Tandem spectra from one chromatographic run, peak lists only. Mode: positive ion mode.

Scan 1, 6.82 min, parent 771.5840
  763.5958 | 6
  762.5887 | 5
  761.5842 | 13
  760.5827 | 100
  723.4906 | 15
  599.4994 | 10
  577.5178 | 4
  185.0763 | 6
  184.0733 | 45

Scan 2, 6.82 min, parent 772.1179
  762.5907 | 6
  761.5840 | 75
  760.5820 | 94
  724.4956 | 10
  723.4903 | 14
  600.5082 | 8
  599.4990 | 11
  184.0733 | 100

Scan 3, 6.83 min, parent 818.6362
  760.5814 | 100
  184.0735 | 15

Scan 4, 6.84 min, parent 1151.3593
  1151.3560 | 29
  783.5630 | 9
  782.5632 | 100
  761.5939 | 6
  760.5821 | 88
  723.4896 | 7
  184.0724 | 7

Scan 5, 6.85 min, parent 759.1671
  185.0765 | 12
  184.0735 | 100

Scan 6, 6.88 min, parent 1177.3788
  1177.3683 | 16
  835.5922 | 4
  834.5931 | 56
  833.5848 | 5
  832.5750 | 4
  810.5997 | 6
  783.5615 | 7
  782.5639 | 11
  762.5899 | 4
  761.5887 | 18
  760.5835 | 100
  184.0723 | 10

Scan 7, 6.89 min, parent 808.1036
  788.6042 | 44
  787.6010 | 90
  786.6002 | 59
  783.5692 | 4
  782.5687 | 9
  762.5892 | 8
  761.5894 | 9
  760.5828 | 5
  749.5045 | 14
  625.5157 | 9
  185.0773 | 8
  184.0740 | 100

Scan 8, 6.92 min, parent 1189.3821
  1189.3735 | 50
  834.5862 | 6
  833.5806 | 11
  832.5765 | 44
  811.5999 | 21
  810.5986 | 100
  808.5828 | 42
  787.6072 | 9
  786.5989 | 51
  782.5627 | 44
  760.5771 | 46
  758.5687 | 22
  757.6169 | 6
  184.0723 | 17

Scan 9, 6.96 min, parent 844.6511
  844.6516 | 15
  786.5994 | 100
  184.0741 | 12

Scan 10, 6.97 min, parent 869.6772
  811.6027 | 100
  810.5976 | 8
  184.0741 | 11

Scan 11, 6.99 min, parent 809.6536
  787.6032 | 4
  786.5980 | 22
  750.5099 | 22
  749.5052 | 5
  626.5167 | 15
  625.5154 | 5
  604.5374 | 4
  184.0736 | 100

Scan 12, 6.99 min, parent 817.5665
  817.5744 | 100
  810.5906 | 4
  786.5912 | 2
  759.6387 | 1
  759.5706 | 11
  758.5587 | 2
  758.5125 | 2
  675.4392 | 4
  627.5376 | 2
  603.5363 | 2
  526.3268 | 5
  506.3611 | 10
  502.3274 | 5
  184.0727 | 6

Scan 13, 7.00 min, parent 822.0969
  813.5968 | 5
  812.5995 | 7
  811.5997 | 85
  810.5939 | 100
  808.5858 | 8
  788.6035 | 6
  787.5942 | 11
  786.6017 | 9
  774.5121 | 15
  773.5096 | 23
  650.5150 | 16
  649.5153 | 14
  185.0759 | 8
  184.0731 | 68

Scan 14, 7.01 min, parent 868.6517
  868.6503 | 14
  810.5967 | 100
  184.0734 | 11

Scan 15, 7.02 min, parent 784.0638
  185.0767 | 7
  184.0738 | 100

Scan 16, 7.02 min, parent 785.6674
  185.0763 | 9
  184.0737 | 100

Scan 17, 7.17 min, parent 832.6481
  774.5999 | 100
  773.5067 | 12
  649.5151 | 11
  184.0734 | 13

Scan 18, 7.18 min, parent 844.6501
  844.6512 | 18
  786.5998 | 100
  184.0734 | 11

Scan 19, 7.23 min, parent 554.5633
  536.5300 | 100
  534.5245 | 4
  518.5188 | 10
  283.2807 | 5
  266.2747 | 20
  265.2714 | 40
  264.2685 | 24

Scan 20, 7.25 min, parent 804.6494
  804.6530 | 17
  746.6042 | 100
  253.0883 | 14
  184.0737 | 15

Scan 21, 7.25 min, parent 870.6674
  870.6683 | 14
  812.6129 | 100
  184.0735 | 10

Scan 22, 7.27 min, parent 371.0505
  371.0547 | 100
  329.0215 | 15
  329.0046 | 10
  311.0117 | 4
  310.9934 | 15
  293.0078 | 22
  268.9500 | 11
  232.9806 | 6
  195.0366 | 88
  184.8660 | 9
  161.0316 | 5
  134.9809 | 10
  116.9675 | 49
  59.0630 | 7

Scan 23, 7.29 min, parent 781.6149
  781.6145 | 100
  722.5417 | 27
  598.5517 | 15

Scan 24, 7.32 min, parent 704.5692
  704.5599 | 100
  563.5366 | 82
  184.0734 | 11

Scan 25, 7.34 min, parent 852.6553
  852.6551 | 18
  794.6029 | 100
  184.0734 | 12

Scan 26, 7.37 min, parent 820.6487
  762.5980 | 100
  184.0737 | 21

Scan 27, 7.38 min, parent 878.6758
  878.6653 | 23
  820.6194 | 100
  818.5209 | 5
  758.5016 | 5
  184.0737 | 11

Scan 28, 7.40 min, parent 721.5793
  580.5352 | 100
  579.5325 | 11

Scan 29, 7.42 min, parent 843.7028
  843.6942 | 16
  785.6496 | 100
  184.0734 | 20

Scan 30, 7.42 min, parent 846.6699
  846.6598 | 16
  788.6107 | 100
  184.0733 | 12

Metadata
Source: Homo sapiens
Study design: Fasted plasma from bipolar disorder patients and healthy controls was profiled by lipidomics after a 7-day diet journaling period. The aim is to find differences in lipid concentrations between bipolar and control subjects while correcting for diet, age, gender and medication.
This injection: clinical group: bipolar disorder (type I); method: positive mode QTOF; material: fasted plasma
Title: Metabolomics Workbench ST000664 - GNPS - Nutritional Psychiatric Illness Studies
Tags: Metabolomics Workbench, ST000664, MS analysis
